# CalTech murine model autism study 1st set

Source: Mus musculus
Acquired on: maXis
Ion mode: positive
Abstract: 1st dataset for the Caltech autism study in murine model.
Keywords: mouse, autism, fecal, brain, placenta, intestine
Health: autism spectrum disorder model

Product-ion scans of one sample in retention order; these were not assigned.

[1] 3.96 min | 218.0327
85.029 / 329
98.974 / 999
116.969 / 255
116.988 / 372
127.031 / 244
137.078 / 319
139.054 / 202
148.114 / 223
150.964 / 223
156.976 / 128
159.003 / 266
174.019 / 308
174.090 / 223
174.984 / 266
180.010 / 319
189.057 / 212
195.096 / 244
207.888 / 149
208.098 / 181
212.768 / 361
213.037 / 170

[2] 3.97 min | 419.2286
84.078 / 80
86.096 / 97
120.081 / 227
130.092 / 61
166.082 / 71
169.131 / 319
175.105 / 202
183.158 / 76
197.129 / 204
213.157 / 69
217.111 / 108
235.116 / 72
245.129 / 79
254.129 / 71
271.125 / 61
272.154 / 235
273.167 / 69
344.202 / 108
352.195 / 82
362.190 / 66
380.194 / 64
388.165 / 71
408.940 / 62
413.728 / 79
413.788 / 66
417.110 / 76
417.473 / 62
419.228 / 999

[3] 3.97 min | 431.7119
86.097 / 92
91.055 / 95
102.055 / 130
104.051 / 190
133.087 / 84
147.112 / 103
151.070 / 84
175.131 / 87
199.106 / 163
201.086 / 92
215.136 / 133
227.099 / 92
246.089 / 109
257.129 / 117
260.198 / 138
270.947 / 100
300.156 / 141
325.790 / 95
332.146 / 87
340.095 / 114
356.121 / 98
366.682 / 133
374.252 / 90
404.071 / 119
406.438 / 109
429.717 / 87
429.865 / 119
431.715 / 999

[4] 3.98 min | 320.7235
85.027 / 225
86.095 / 80
111.040 / 32
130.063 / 333
131.067 / 104
135.085 / 34
143.116 / 118
147.114 / 49
171.114 / 102
173.050 / 48
176.068 / 74
178.080 / 32
180.053 / 34
194.911 / 42
197.127 / 54
215.067 / 33
224.055 / 47
225.124 / 55
230.040 / 45
256.123 / 34
260.086 / 74
285.194 / 38
305.131 / 37
311.147 / 31
319.164 / 999

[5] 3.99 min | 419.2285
84.084 / 50
86.093 / 39
120.080 / 141
129.101 / 49
131.044 / 38
156.066 / 60
164.109 / 36
169.133 / 181
176.106 / 59
193.065 / 50
194.077 / 44
197.128 / 126
209.091 / 52
215.140 / 59
217.128 / 54
234.995 / 38
272.153 / 133
302.169 / 38
332.662 / 38
340.685 / 38
360.730 / 48
364.128 / 38
366.812 / 43
395.110 / 39
396.863 / 43
412.003 / 40
417.217 / 43
419.228 / 999

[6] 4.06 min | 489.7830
86.096 / 257
120.079 / 158
129.101 / 580
139.091 / 154
147.076 / 330
155.082 / 525
184.076 / 206
199.113 / 143
213.087 / 191
213.120 / 393
214.129 / 173
230.115 / 202
233.135 / 198
270.156 / 165
279.130 / 165
337.200 / 169
357.173 / 180
359.166 / 176
370.105 / 224
372.188 / 180
377.688 / 180
388.215 / 143
431.029 / 147
431.173 / 158
464.212 / 184
487.250 / 294
488.146 / 158
489.789 / 999

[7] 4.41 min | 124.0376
79.022 / 48
79.052 / 34
84.956 / 34
112.959 / 27
113.021 / 41
113.964 / 140
114.974 / 27
124.039 / 999

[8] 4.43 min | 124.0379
78.033 / 81
80.051 / 34
83.060 / 34
100.947 / 34
105.039 / 52
113.019 / 44
113.964 / 136
124.039 / 999

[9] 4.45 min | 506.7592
84.079 / 51
86.096 / 160
102.057 / 126
104.054 / 157
120.084 / 120
129.101 / 510
130.047 / 112
130.106 / 56
180.114 / 65
197.127 / 54
201.092 / 67
201.122 / 50
213.083 / 115
215.138 / 103
219.080 / 60
226.118 / 151
227.100 / 64
240.134 / 67
244.127 / 66
251.152 / 54
357.184 / 55
363.181 / 52
412.897 / 56
413.233 / 50
478.231 / 63
498.290 / 50
502.508 / 73
506.763 / 999

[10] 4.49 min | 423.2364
86.098 / 82
120.082 / 122
146.057 / 194
175.118 / 133
195.150 / 65
199.187 / 124
220.072 / 72
227.187 / 67
230.110 / 80
235.125 / 103
238.109 / 86
256.115 / 70
273.057 / 70
283.098 / 86
316.204 / 67
337.215 / 78
357.856 / 70
369.291 / 67
370.200 / 84
394.656 / 76
401.252 / 76
407.229 / 97
408.184 / 112
413.468 / 70
414.147 / 91
417.151 / 72
420.813 / 84
423.238 / 999

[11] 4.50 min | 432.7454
84.080 / 460
86.098 / 382
120.078 / 367
156.078 / 372
182.124 / 157
187.101 / 176
198.070 / 162
209.088 / 215
218.982 / 196
228.106 / 157
231.118 / 162
231.178 / 166
256.772 / 176
267.108 / 225
282.171 / 211
295.168 / 162
298.179 / 245
320.173 / 157
331.681 / 176
338.210 / 191
353.711 / 171
354.119 / 162
403.238 / 176
409.238 / 162
415.266 / 162
417.812 / 162
423.738 / 294
432.745 / 999

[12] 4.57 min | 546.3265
86.096 / 196
120.082 / 348
155.080 / 208
156.074 / 200
159.090 / 352
183.146 / 176
199.106 / 184
214.159 / 304
221.129 / 188
227.113 / 168
244.167 / 240
254.121 / 156
256.176 / 160
308.083 / 160
370.094 / 168
381.250 / 160
464.286 / 208
487.205 / 196
532.273 / 184
534.024 / 192
534.569 / 156
537.328 / 240
543.204 / 160
543.292 / 160
544.192 / 168
544.282 / 204
544.329 / 248
546.325 / 999

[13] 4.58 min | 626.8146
86.094 / 196
120.080 / 275
129.104 / 323
169.098 / 183
183.155 / 209
184.103 / 253
201.126 / 240
212.102 / 288
226.097 / 148
241.129 / 183
263.100 / 201
266.125 / 166
268.158 / 188
280.103 / 183
283.143 / 170
396.684 / 218
441.260 / 205
446.678 / 166
453.188 / 205
492.865 / 161
534.220 / 192
540.313 / 170
559.314 / 231
582.548 / 153
596.846 / 166
618.342 / 166
624.364 / 205
626.807 / 999

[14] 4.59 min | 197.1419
86.991 / 248
97.099 / 93
98.107 / 97
101.940 / 133
104.999 / 999
106.968 / 128
111.981 / 146
130.050 / 106
132.955 / 323
133.089 / 102
140.146 / 115
142.955 / 239
144.137 / 225
150.968 / 212
152.142 / 150
155.975 / 765
156.979 / 225
160.992 / 186
172.168 / 150
172.993 / 57
173.986 / 305
174.985 / 71
180.167 / 146
182.193 / 71
184.168 / 93
186.187 / 248
187.182 / 93

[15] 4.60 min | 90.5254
77.997 / 256
87.004 / 999

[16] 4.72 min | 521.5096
86.094 / 397
120.081 / 453
147.109 / 448
156.077 / 261
171.071 / 177
199.108 / 392
215.107 / 210
269.135 / 243
325.166 / 233
342.143 / 271
344.206 / 173
369.187 / 252
377.197 / 999
385.217 / 299
404.229 / 173
421.229 / 261
437.712 / 187
439.242 / 290
440.255 / 448
456.207 / 173
459.759 / 187
462.281 / 205
487.285 / 196
498.495 / 588
504.269 / 191
505.279 / 233
518.790 / 252
519.303 / 243

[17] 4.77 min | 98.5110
87.001 / 933
95.011 / 999
96.010 / 766

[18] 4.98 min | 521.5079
110.072 / 125
129.103 / 205
130.080 / 146
150.962 / 134
156.086 / 138
167.090 / 142
173.093 / 138
184.108 / 163
256.944 / 150
263.129 / 171
264.072 / 150
266.098 / 146
329.985 / 146
343.123 / 163
354.005 / 163
364.235 / 155
441.128 / 155
457.743 / 155
481.843 / 155
483.067 / 138
483.904 / 134
498.493 / 999
498.991 / 213
507.490 / 176
512.510 / 130
519.177 / 134
519.222 / 130
519.279 / 222

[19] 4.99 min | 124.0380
77.023 / 32
96.030 / 36
99.945 / 34
113.965 / 43
124.038 / 999

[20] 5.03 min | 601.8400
120.078 / 191
129.100 / 433
147.079 / 455
155.078 / 162
157.097 / 147
198.123 / 235
199.064 / 180
211.138 / 169
223.120 / 154
226.155 / 334
227.155 / 147
268.167 / 180
275.173 / 228
372.225 / 694
373.236 / 213
379.199 / 397
422.965 / 154
447.741 / 169
464.309 / 349
492.278 / 334
553.314 / 224
556.577 / 228
560.850 / 151
598.320 / 999
599.322 / 452
599.836 / 176
600.338 / 327
601.843 / 400

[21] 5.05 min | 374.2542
83.089 / 57
84.081 / 57
85.028 / 50
104.051 / 59
130.052 / 50
144.080 / 50
149.132 / 64
160.132 / 64
175.110 / 52
181.978 / 52
198.944 / 61
202.928 / 50
217.982 / 52
224.966 / 57
226.858 / 52
230.092 / 80
274.859 / 52
280.155 / 54
297.143 / 66
297.176 / 62
312.157 / 57
332.785 / 62
339.016 / 52
358.130 / 61
365.138 / 83
369.233 / 64
372.238 / 102
374.255 / 999

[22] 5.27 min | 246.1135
84.042 / 128
98.986 / 59
109.099 / 266
116.961 / 89
125.987 / 79
131.950 / 148
135.113 / 69
140.009 / 118
142.122 / 458
154.120 / 591
155.127 / 167
156.005 / 167
166.987 / 118
171.078 / 79
171.113 / 98
173.029 / 148
184.085 / 93
185.033 / 167
194.036 / 172
200.108 / 187
202.093 / 89
209.019 / 157
220.075 / 123
221.978 / 133
228.098 / 64
241.039 / 89
241.086 / 89
246.113 / 999

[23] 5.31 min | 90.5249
77.997 / 307
78.046 / 34
79.993 / 32
87.003 / 999
88.023 / 68

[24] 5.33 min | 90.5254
77.999 / 114
82.995 / 106
87.003 / 999
88.003 / 212
88.021 / 153

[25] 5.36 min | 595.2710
464.181 / 33
500.223 / 45
518.226 / 186
519.230 / 45
536.235 / 164
537.242 / 57
554.184 / 34
554.246 / 999
555.245 / 282
556.245 / 82
572.255 / 91
573.259 / 42

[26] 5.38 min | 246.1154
106.073 / 130
142.120 / 562
153.092 / 95
154.121 / 218
157.083 / 58
182.106 / 133
204.101 / 95
228.107 / 181
246.115 / 999

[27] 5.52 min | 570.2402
187.114 / 35
207.122 / 33
212.122 / 34
213.129 / 46
215.098 / 38
219.084 / 38
252.125 / 37
442.036 / 33
478.074 / 44
488.211 / 52
504.570 / 36
506.216 / 39
516.198 / 61
517.502 / 39
524.245 / 44
529.003 / 36
531.303 / 34
532.310 / 35
534.221 / 55
539.682 / 35
552.232 / 192
553.245 / 52
555.235 / 42
567.412 / 72
568.326 / 46
568.424 / 43
568.589 / 44
570.241 / 999

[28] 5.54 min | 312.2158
85.028 / 246
104.106 / 40
149.043 / 41
152.962 / 49
153.054 / 41
156.039 / 35
164.158 / 35
181.193 / 67
183.091 / 85
184.100 / 36
192.959 / 38
197.079 / 44
211.089 / 84
212.107 / 36
225.105 / 68
226.109 / 38
227.116 / 65
239.016 / 43
239.081 / 73
240.091 / 478
254.106 / 35
255.111 / 295
259.143 / 35
275.093 / 35
279.112 / 61
288.035 / 36
297.121 / 322
312.219 / 999

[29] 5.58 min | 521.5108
86.096 / 999
120.078 / 597
129.102 / 704
131.079 / 295
136.073 / 158
159.075 / 510
159.110 / 298
189.085 / 181
209.091 / 188
223.110 / 161
228.132 / 178
240.136 / 191
270.148 / 178
287.135 / 181
288.150 / 168
374.219 / 168
388.218 / 178
414.235 / 211
423.730 / 251
424.242 / 151
437.913 / 164
466.274 / 158
476.287 / 205
484.782 / 188
498.490 / 513
507.782 / 305
517.799 / 191
519.300 / 382

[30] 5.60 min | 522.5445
86.096 / 379
131.082 / 469
136.076 / 340
159.076 / 942
159.113 / 166
173.127 / 397
181.058 / 155
187.104 / 227
198.121 / 182
201.122 / 235
211.025 / 151
244.128 / 159
309.152 / 151
374.219 / 216
378.760 / 144
387.183 / 170
414.232 / 208
423.743 / 204
493.778 / 159
498.496 / 787
498.998 / 193
507.493 / 178
517.790 / 254
518.032 / 333
518.290 / 257
520.265 / 185
521.027 / 182
522.546 / 999

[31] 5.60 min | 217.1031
80.947 / 70
95.014 / 98
107.933 / 119
117.068 / 49
126.054 / 49
131.000 / 84
133.929 / 77
134.884 / 70
149.985 / 87
155.968 / 91
159.007 / 140
174.899 / 115
175.917 / 84
175.964 / 77
177.013 / 94
181.162 / 73
193.940 / 87
194.979 / 56
195.017 / 87
199.167 / 94
206.105 / 56
210.995 / 38
217.103 / 999

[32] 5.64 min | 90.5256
77.998 / 432
79.016 / 128
82.995 / 39
87.003 / 999

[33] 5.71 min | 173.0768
113.090 / 98
128.966 / 88
130.081 / 75
131.939 / 200
131.999 / 61
132.106 / 64
132.870 / 51
142.953 / 108
149.060 / 108
149.963 / 78
150.006 / 95
155.001 / 102
167.010 / 159
173.078 / 999

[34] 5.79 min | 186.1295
75.018 / 60
89.040 / 92
94.945 / 86
97.991 / 69
98.975 / 239
99.060 / 125
101.045 / 83
120.973 / 69
125.980 / 81
127.095 / 167
133.003 / 89
137.020 / 110
139.927 / 81
141.089 / 89
143.089 / 66
144.967 / 69
145.103 / 334
145.956 / 140
146.013 / 69
150.058 / 69
163.002 / 179
163.114 / 999
164.025 / 89
171.003 / 83
172.046 / 122
176.059 / 89
181.036 / 66
186.129 / 233

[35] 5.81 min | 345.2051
93.068 / 58
105.031 / 61
112.112 / 78
121.067 / 92
121.100 / 53
147.073 / 68
156.980 / 58
163.078 / 78
163.108 / 105
173.093 / 156
175.096 / 58
187.040 / 73
197.127 / 80
216.917 / 66
239.088 / 58
244.126 / 63
257.072 / 66
280.138 / 85
286.010 / 92
288.139 / 80
299.017 / 58
306.980 / 75
320.981 / 78
325.156 / 66
327.194 / 151
328.108 / 58
343.101 / 97
345.205 / 999

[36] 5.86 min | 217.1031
98.974 / 63
143.087 / 60
144.104 / 117
158.008 / 51
162.965 / 66
164.089 / 80
177.030 / 68
182.063 / 97
217.104 / 999

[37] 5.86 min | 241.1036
98.977 / 84
139.115 / 88
158.012 / 193
158.993 / 221
177.005 / 80
195.017 / 108
200.972 / 68
208.064 / 152
210.133 / 84
222.130 / 185
241.101 / 999

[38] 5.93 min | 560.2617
151.045 / 49
188.103 / 46
209.084 / 57
217.127 / 49
239.130 / 60
253.132 / 119
285.093 / 46
301.966 / 46
302.125 / 78
337.253 / 73
366.096 / 46
388.946 / 49
390.198 / 52
394.950 / 46
411.097 / 52
457.357 / 52
472.479 / 46
476.989 / 58
487.295 / 49
498.496 / 70
506.234 / 80
525.949 / 49
540.193 / 57
554.268 / 78
557.904 / 49
558.185 / 101
558.234 / 64
560.262 / 999

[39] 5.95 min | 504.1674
106.984 / 153
107.994 / 147
120.079 / 69
122.939 / 75
130.048 / 397
145.059 / 127
155.080 / 76
199.074 / 131
206.119 / 73
210.011 / 207
211.018 / 226
243.048 / 110
262.127 / 83
264.032 / 88
265.027 / 140
269.128 / 110
270.131 / 75
274.104 / 112
287.137 / 112
308.093 / 72
329.166 / 73
338.149 / 104
339.052 / 570
340.060 / 390
341.059 / 105
440.164 / 112
482.156 / 75
504.167 / 999

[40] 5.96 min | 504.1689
128.071 / 65
130.048 / 130
138.052 / 105
143.070 / 71
173.092 / 75
197.084 / 107
210.008 / 85
211.020 / 205
212.007 / 87
218.009 / 67
234.872 / 69
236.132 / 69
243.043 / 103
269.126 / 75
286.126 / 81
299.135 / 85
313.142 / 122
318.132 / 67
338.149 / 201
339.052 / 482
351.184 / 75
374.918 / 89
397.008 / 75
399.194 / 105
415.186 / 95
418.721 / 97
463.207 / 103
504.168 / 999

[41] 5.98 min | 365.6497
142.941 / 36
158.066 / 34
194.117 / 48
215.107 / 77
222.116 / 101
224.113 / 55
227.104 / 45
234.114 / 108
236.112 / 81
245.120 / 119
246.129 / 32
252.125 / 160
257.116 / 44
264.127 / 97
266.121 / 149
273.144 / 68
275.127 / 401
276.140 / 32
286.735 / 52
287.125 / 132
291.087 / 34
291.121 / 50
305.138 / 999
306.127 / 37
319.032 / 32
324.984 / 32
338.078 / 35
348.092 / 35

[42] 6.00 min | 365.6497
120.078 / 70
185.063 / 43
197.167 / 42
198.066 / 45
208.096 / 40
210.098 / 46
215.110 / 82
222.113 / 58
227.108 / 70
234.116 / 84
235.121 / 136
236.118 / 96
239.122 / 46
245.121 / 90
252.118 / 40
264.126 / 150
266.129 / 43
273.096 / 63
273.130 / 59
275.128 / 378
280.121 / 69
287.127 / 112
305.140 / 999
306.145 / 55
324.889 / 42
331.990 / 51
345.121 / 52
364.055 / 41

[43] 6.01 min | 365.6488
128.052 / 40
146.063 / 33
202.941 / 33
207.092 / 38
215.107 / 36
222.118 / 61
230.110 / 33
234.113 / 105
236.118 / 87
244.132 / 35
245.121 / 64
246.118 / 35
252.125 / 61
257.117 / 68
264.127 / 98
265.130 / 94
266.121 / 59
273.133 / 70
275.127 / 338
275.875 / 34
276.130 / 66
280.093 / 37
287.129 / 110
304.063 / 34
305.138 / 999
306.143 / 80
338.668 / 37
357.139 / 40

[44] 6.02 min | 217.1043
98.987 / 58
122.099 / 66
132.963 / 94
135.031 / 50
152.060 / 66
165.016 / 58
174.959 / 55
174.979 / 61
177.012 / 64
189.110 / 47
191.973 / 66
193.079 / 61
194.020 / 83
195.966 / 42
196.024 / 55
206.111 / 136
217.103 / 999

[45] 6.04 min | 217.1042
79.020 / 103
98.979 / 111
108.050 / 68
112.983 / 68
133.927 / 139
140.000 / 43
141.975 / 75
151.931 / 57
158.016 / 68
159.121 / 118
192.887 / 89
192.989 / 146
193.019 / 114
193.961 / 57
203.069 / 103
217.104 / 999

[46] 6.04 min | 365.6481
81.066 / 57
111.117 / 53
131.082 / 55
156.954 / 57
212.095 / 96
215.112 / 113
234.111 / 172
244.078 / 60
245.115 / 82
247.095 / 57
265.134 / 135
266.128 / 57
269.131 / 86
270.124 / 64
275.047 / 70
275.128 / 248
285.125 / 76
286.142 / 76
287.121 / 107
305.139 / 999
311.203 / 125
313.122 / 80
314.027 / 62
315.127 / 62
325.073 / 62
331.091 / 66
343.159 / 84
355.058 / 55

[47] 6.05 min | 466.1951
122.060 / 79
164.067 / 59
176.112 / 54
176.944 / 52
197.086 / 60
220.966 / 54
251.064 / 54
280.118 / 91
285.121 / 153
297.112 / 91
304.113 / 131
316.101 / 54
319.124 / 57
327.140 / 96
343.158 / 67
344.175 / 128
345.171 / 57
347.170 / 76
376.273 / 54
378.145 / 99
388.164 / 67
391.155 / 163
400.145 / 54
406.176 / 161
451.177 / 112
462.189 / 76
464.290 / 55
466.197 / 999

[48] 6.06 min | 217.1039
82.946 / 121
103.047 / 72
134.962 / 72
139.997 / 100
142.951 / 65
151.979 / 59
152.976 / 68
159.003 / 40
161.013 / 62
165.005 / 93
167.070 / 93
173.016 / 65
174.949 / 103
174.989 / 75
175.939 / 59
176.977 / 50
177.031 / 65
189.974 / 62
193.977 / 75
195.003 / 187
196.115 / 75
217.106 / 999

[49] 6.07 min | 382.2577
81.071 / 59
85.027 / 102
99.984 / 50
105.066 / 52
129.073 / 38
137.131 / 45
144.106 / 45
148.075 / 45
161.110 / 36
176.980 / 55
188.067 / 42
195.091 / 40
243.088 / 45
248.967 / 52
255.202 / 38
258.993 / 36
267.117 / 50
321.179 / 69
323.173 / 66
324.145 / 40
334.242 / 55
340.079 / 40
341.214 / 43
362.099 / 42
364.106 / 38
377.196 / 45
380.250 / 62
382.261 / 999

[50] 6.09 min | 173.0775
119.016 / 73
131.051 / 98
131.928 / 98
141.968 / 34
149.940 / 185
149.964 / 120
150.018 / 171
155.975 / 67
159.012 / 70
159.972 / 50
167.014 / 92
173.078 / 999

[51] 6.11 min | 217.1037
98.978 / 90
116.984 / 115
117.997 / 79
118.060 / 83
133.928 / 79
135.926 / 69
136.054 / 133
136.934 / 47
140.000 / 90
141.002 / 108
146.994 / 177
150.000 / 112
150.968 / 97
154.099 / 61
159.001 / 76
173.031 / 76
173.979 / 61
174.992 / 198
176.027 / 119
178.988 / 119
195.001 / 101
196.021 / 79
198.186 / 108
210.965 / 101
215.133 / 83
217.104 / 999
